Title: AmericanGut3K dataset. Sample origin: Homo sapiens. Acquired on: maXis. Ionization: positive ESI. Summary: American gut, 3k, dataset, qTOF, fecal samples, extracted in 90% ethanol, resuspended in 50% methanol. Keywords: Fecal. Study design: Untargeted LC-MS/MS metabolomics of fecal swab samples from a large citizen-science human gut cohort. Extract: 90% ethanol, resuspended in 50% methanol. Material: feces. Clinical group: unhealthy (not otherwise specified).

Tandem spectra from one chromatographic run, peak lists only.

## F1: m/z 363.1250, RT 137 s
m/z	Abund
363.1243	100
275.1098	37
213.0768	13
337.2075	13
107.0679	11
177.0789	11
232.0851	11
196.0775	10
89.0569	9
208.0277	9

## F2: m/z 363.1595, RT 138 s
m/z	Abund
363.1613	100
275.1121	16
305.1182	8
231.0748	7
112.1118	7
333.0359	6
145.0636	5
215.0101	5
77.0060	5
220.0952	4

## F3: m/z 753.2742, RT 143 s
m/z	Abund
399.1240	100
377.1414	22
341.1175	18
400.1247	14
378.1417	3
379.1189	3
342.1212	2
401.1246	2

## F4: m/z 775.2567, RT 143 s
m/z	Abund
421.1065	100
377.1459	26
422.1120	23
399.1241	22
423.1128	7
775.2480	5
775.2676	5
319.0695	5
319.1345	4
419.0708	4

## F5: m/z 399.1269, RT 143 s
m/z	Abund
399.1240	100
341.1175	46
379.1190	9
273.1262	7
207.0382	5
115.9543	5
355.1552	5
209.0403	4
341.2402	4
366.9759	4

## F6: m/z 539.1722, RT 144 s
m/z	Abund
539.1772	100
419.2274	16
419.1678	9
379.8776	9
177.0447	8
322.0166	8
256.0416	8
389.1657	8
223.0132	8
512.0406	8

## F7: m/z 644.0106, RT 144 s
m/z	Abund
644.0097	100
641.0089	35
361.0615	12
602.0112	12
331.9485	11
290.1420	11
377.0534	11
453.1892	10
457.7726	10
600.9519	10

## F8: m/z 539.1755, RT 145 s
m/z	Abund
539.1726	100
419.2280	14
537.2075	10
419.1292	8
459.1780	8
278.0585	7
466.5643	7
193.0668	7
220.1377	6
257.7301	6

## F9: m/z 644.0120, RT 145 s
m/z	Abund
641.5042	100
377.2011	85
640.9924	81
564.9477	70
545.3583	68
641.1912	68
106.0741	62
272.9248	58
527.1567	58
158.0426	57

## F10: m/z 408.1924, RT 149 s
m/z	Abund
408.1928	100
349.1840	62
350.1874	9

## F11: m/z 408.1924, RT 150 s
m/z	Abund
408.1920	100
349.1834	56
350.1871	9

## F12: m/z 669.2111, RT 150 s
m/z	Abund
271.0319	100
399.1861	52
156.0112	46
103.0387	16
353.1807	13
272.0347	11
273.0278	9
400.1887	9
147.0639	6
235.1185	5

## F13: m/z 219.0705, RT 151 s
m/z	Abund
219.0705	100
190.0677	31
168.0553	27
161.0639	16
146.0422	14
181.0613	10
139.0516	9
155.0457	8
148.0556	5
126.0430	4

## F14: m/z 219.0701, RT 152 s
m/z	Abund
219.0705	100
190.0673	35
168.0543	33
155.0463	14
146.0406	12
161.0641	11
139.0523	9
181.0622	7
126.0440	6
159.0499	6

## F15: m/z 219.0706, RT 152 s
m/z	Abund
219.0707	100
190.0680	22
168.0551	13
161.0659	12
139.0518	8
146.0424	8
155.0470	6
181.0626	6
126.0459	5
148.0574	2

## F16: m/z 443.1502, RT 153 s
m/z	Abund
443.1501	100
385.1451	27
423.1512	5
399.1906	4
386.1488	4
207.0416	3
424.1504	2
440.1612	2
301.1636	2
353.1859	2

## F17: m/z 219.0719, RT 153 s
m/z	Abund
219.0710	100
168.0541	33
190.0662	23
181.0624	20
161.0639	18
139.0521	12
146.0414	12
155.0474	9
135.0517	5
177.0690	4

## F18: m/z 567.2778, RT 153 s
m/z	Abund
567.2749	100
153.0307	20
109.0042	19
133.0874	13
522.2466	9
285.1099	9
481.2724	9
241.0803	9
555.0410	8
426.2319	8

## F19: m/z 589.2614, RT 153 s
m/z	Abund
589.2621	100
571.2518	29
543.2289	22
569.2822	11
419.2247	10
499.1905	8
572.2607	8
463.2557	8
495.2292	7
291.0118	5

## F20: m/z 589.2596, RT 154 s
m/z	Abund
589.2603	100
571.2487	30
419.2235	19
543.2259	19
463.2513	15
572.2537	10
481.2510	9
464.2662	7
313.1587	6
428.2432	5

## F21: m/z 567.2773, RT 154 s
m/z	Abund
567.2811	100
153.0313	43
109.0045	41
197.0569	22
117.0680	11
177.1106	10
427.2237	10
139.0408	10
475.1877	10
363.1912	9

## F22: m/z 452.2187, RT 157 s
m/z	Abund
452.2187	100
393.2096	59
394.2126	11

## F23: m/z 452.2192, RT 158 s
m/z	Abund
452.2186	100
393.2096	60
394.2125	9

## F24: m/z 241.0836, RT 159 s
m/z	Abund
241.0837	100
212.0811	25
168.0538	25
146.0422	15
190.0686	15
181.0616	13
161.0644	12
139.0518	10
203.0772	10
183.0782	8

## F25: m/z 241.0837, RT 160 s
m/z	Abund
241.0836	100
168.0545	18
212.0814	16
190.0666	16
139.0521	12
146.0432	11
203.0757	11
161.0662	8
155.0470	7
183.0768	6

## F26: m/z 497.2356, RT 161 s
m/z	Abund
497.2368	100
495.2390	16
189.0407	2
149.0225	2
394.0939	2
439.1170	1
118.0304	1
206.0204	1
317.1390	1
193.0707	1

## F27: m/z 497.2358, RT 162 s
m/z	Abund
495.2417	100
497.2363	89
437.2344	11
407.1874	3
439.2484	1
349.1779	1

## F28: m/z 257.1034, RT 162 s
m/z	Abund
257.1045	100
147.0393	40
182.0574	21
160.0567	15
183.0813	14
235.0944	13
205.0167	13
160.9908	12
161.0683	10
138.0320	9

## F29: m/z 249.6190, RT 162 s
m/z	Abund
227.1050	100
207.0537	46
233.0686	39
161.0660	39
196.0898	34
205.0919	34
89.0580	19
189.0433	16
183.0793	16
163.0286	12

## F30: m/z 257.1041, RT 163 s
m/z	Abund
183.0779	100
161.0645	99
205.0932	91
227.1022	57
168.0563	53
174.0728	47
251.0819	47
203.0744	41
257.1062	41
152.0600	37
